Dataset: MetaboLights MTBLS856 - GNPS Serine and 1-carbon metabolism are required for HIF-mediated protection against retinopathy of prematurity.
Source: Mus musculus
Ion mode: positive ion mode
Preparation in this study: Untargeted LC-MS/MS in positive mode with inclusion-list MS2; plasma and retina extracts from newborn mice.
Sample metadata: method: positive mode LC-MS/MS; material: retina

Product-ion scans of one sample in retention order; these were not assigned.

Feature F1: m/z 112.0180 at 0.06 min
71.9403|0.05; 78.9987|0.07; 88.0042|1.00; 89.0019|0.79; 97.0095|0.31; 98.0072|0.26

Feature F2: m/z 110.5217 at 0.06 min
77.9985|0.18; 87.0040|0.69; 88.0043|1.00; 97.0095|0.09

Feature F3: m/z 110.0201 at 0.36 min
77.9986|0.07; 87.0041|0.42; 88.0042|1.00; 97.0095|0.37

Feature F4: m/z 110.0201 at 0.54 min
77.9990|0.08; 87.0040|0.36; 88.0043|1.00; 97.0096|0.35

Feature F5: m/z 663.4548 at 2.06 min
57.0702|0.25; 98.9842|0.04; 251.0471|0.03; 327.0782|0.39; 328.0819|0.03; 383.1407|0.95; 384.1441|0.10; 439.2033|1.00; 440.2074|0.14; 495.2661|0.44; 496.2697|0.07

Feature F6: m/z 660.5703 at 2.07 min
57.0701|0.11; 71.0856|0.14; 98.9842|1.00

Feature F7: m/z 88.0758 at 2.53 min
70.0652|0.38; 88.0758|1.00

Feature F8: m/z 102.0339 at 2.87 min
56.9651|0.94; 58.0652|0.26; 74.0601|1.00; 74.0963|0.35; 79.0179|0.64; 88.0229|0.28

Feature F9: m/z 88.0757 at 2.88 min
70.0652|0.35; 88.0758|1.00

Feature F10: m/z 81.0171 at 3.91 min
62.0142|0.05; 63.0066|0.25; 63.9979|0.09; 64.0144|0.06; 64.9860|0.03; 64.9973|0.07; 65.0013|0.07; 65.9936|0.71; 81.0170|1.00

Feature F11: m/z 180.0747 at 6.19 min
59.0493|0.05; 88.0215|0.06; 90.0170|0.04; 180.0753|1.00

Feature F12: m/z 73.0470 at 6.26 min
55.0545|0.09; 56.0125|0.14; 73.0469|1.00

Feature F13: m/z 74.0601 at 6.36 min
55.0546|0.35; 56.0126|1.00; 74.0600|0.88

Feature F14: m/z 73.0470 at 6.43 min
55.0545|0.10; 56.0125|0.13; 73.0469|1.00

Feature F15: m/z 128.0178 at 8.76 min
83.0854|0.03; 109.0151|0.05; 110.0073|0.53; 128.0176|1.00

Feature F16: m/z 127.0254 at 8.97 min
108.0114|1.00; 108.9956|0.06; 109.0160|0.05; 110.0073|0.14; 127.0250|0.12

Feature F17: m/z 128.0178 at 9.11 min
109.0147|0.05; 110.0073|0.64; 128.0175|1.00

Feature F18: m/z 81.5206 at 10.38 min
53.0025|0.06; 53.0389|0.05; 54.0422|0.07; 56.9650|1.00

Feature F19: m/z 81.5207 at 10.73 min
53.0024|0.05; 53.0388|0.04; 54.0423|0.09; 56.9650|1.00; 79.0540|0.04

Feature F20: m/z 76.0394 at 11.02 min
58.0655|0.13; 76.0393|1.00

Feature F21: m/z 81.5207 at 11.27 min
53.0025|0.04; 54.0342|0.03; 54.0423|0.06; 56.9650|1.00; 79.0176|0.04

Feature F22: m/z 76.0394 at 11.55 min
58.0654|0.14; 68.6705|0.04; 76.0393|1.00

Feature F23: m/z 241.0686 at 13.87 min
90.9764|0.14; 106.9505|1.00; 219.3126|0.12

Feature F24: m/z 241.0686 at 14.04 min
57.0703|0.05; 90.9767|0.14; 106.9505|1.00

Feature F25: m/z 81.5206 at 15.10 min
56.9650|1.00

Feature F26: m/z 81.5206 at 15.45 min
56.9650|1.00

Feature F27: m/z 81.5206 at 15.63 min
56.9650|1.00; 79.0178|0.04

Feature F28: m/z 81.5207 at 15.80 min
56.9650|1.00; 79.0177|0.03

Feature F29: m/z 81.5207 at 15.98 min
56.9650|1.00; 79.0179|0.04

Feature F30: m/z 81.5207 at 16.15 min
56.9650|1.00; 79.0178|0.03

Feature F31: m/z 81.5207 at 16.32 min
56.9650|1.00

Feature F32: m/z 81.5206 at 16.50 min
56.9650|1.00; 79.0178|0.04

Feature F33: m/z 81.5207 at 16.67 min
56.9650|1.00; 79.0177|0.03

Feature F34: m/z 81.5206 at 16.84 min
56.9650|1.00; 79.0176|0.04

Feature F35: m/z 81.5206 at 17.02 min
56.9650|1.00

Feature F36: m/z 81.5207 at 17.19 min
56.9650|1.00; 79.0179|0.03

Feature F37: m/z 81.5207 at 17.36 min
56.9650|1.00

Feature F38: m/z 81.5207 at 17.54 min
56.9650|1.00

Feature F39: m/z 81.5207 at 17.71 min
56.9651|1.00

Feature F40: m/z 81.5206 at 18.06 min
56.9650|1.00; 79.0179|0.03

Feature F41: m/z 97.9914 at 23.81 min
56.9650|1.00; 87.0038|0.11

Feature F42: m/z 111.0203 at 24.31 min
88.0042|1.00; 89.0016|0.13; 97.0097|0.34; 98.0066|0.03

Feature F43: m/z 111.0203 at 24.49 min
78.9991|0.04; 88.0042|1.00; 89.0019|0.23; 97.0095|0.42; 98.0073|0.04

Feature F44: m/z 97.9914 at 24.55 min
56.9650|1.00; 57.9350|0.07; 87.0040|0.11

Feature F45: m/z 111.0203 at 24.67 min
78.7595|0.04; 79.4974|0.04; 88.0042|1.00; 88.5030|0.43; 89.0019|0.12; 97.0094|0.31

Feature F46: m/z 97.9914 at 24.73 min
56.9650|1.00; 57.9350|0.09; 87.0039|0.13

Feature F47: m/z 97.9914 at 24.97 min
56.9650|1.00; 57.9350|0.10; 87.0041|0.10

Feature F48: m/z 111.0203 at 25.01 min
88.0041|1.00; 89.0019|0.21; 97.0095|0.30; 98.0073|0.03

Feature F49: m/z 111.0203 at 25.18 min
88.0042|1.00; 89.0018|0.24; 97.0096|0.35; 98.0070|0.11

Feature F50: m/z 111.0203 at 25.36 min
88.0042|1.00; 89.0017|0.19; 97.0095|0.39; 98.0071|0.04

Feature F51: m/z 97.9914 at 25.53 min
56.9650|1.00; 57.9351|0.09; 87.0039|0.14

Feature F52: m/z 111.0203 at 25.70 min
87.0044|0.03; 88.0042|1.00; 89.0019|0.20; 97.0095|0.42; 98.0072|0.06

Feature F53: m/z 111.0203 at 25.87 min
69.0066|0.03; 88.0042|1.00; 89.0019|0.19; 97.0095|0.43; 98.0070|0.05

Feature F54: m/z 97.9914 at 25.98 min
56.9650|1.00; 57.9350|0.10; 87.0039|0.13

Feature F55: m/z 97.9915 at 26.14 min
56.9650|1.00; 57.9351|0.09; 87.0041|0.12

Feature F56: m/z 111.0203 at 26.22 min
88.0042|1.00; 89.0019|0.19; 97.0093|0.35; 98.0069|0.05

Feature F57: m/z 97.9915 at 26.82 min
56.9650|1.00; 57.9351|0.03; 87.0039|0.10

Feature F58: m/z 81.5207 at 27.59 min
56.9651|0.98; 62.0240|0.16; 71.0292|1.00

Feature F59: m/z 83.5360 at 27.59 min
62.0241|0.11; 71.0292|1.00; 72.0279|0.25; 80.0344|0.10; 82.0140|0.06

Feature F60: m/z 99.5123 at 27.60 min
57.9351|0.32; 58.9328|0.12; 78.9988|0.03; 88.0043|1.00; 89.0015|0.14; 97.0096|0.31; 98.0070|0.04

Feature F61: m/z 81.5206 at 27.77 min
56.9650|1.00; 62.0241|0.09; 71.0291|0.61

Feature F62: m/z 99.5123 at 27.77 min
57.9351|0.28; 58.9329|0.08; 88.0043|1.00; 89.0019|0.23; 97.0094|0.31; 98.0072|0.04

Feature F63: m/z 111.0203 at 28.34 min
88.0043|1.00; 89.0019|0.18; 97.0097|0.45; 98.0068|0.07

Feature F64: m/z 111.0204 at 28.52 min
78.9989|0.04; 88.0042|1.00; 89.0018|0.15; 97.0097|0.29

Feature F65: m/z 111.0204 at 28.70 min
88.0043|1.00; 89.0022|0.18; 97.0094|0.33; 98.0074|0.03
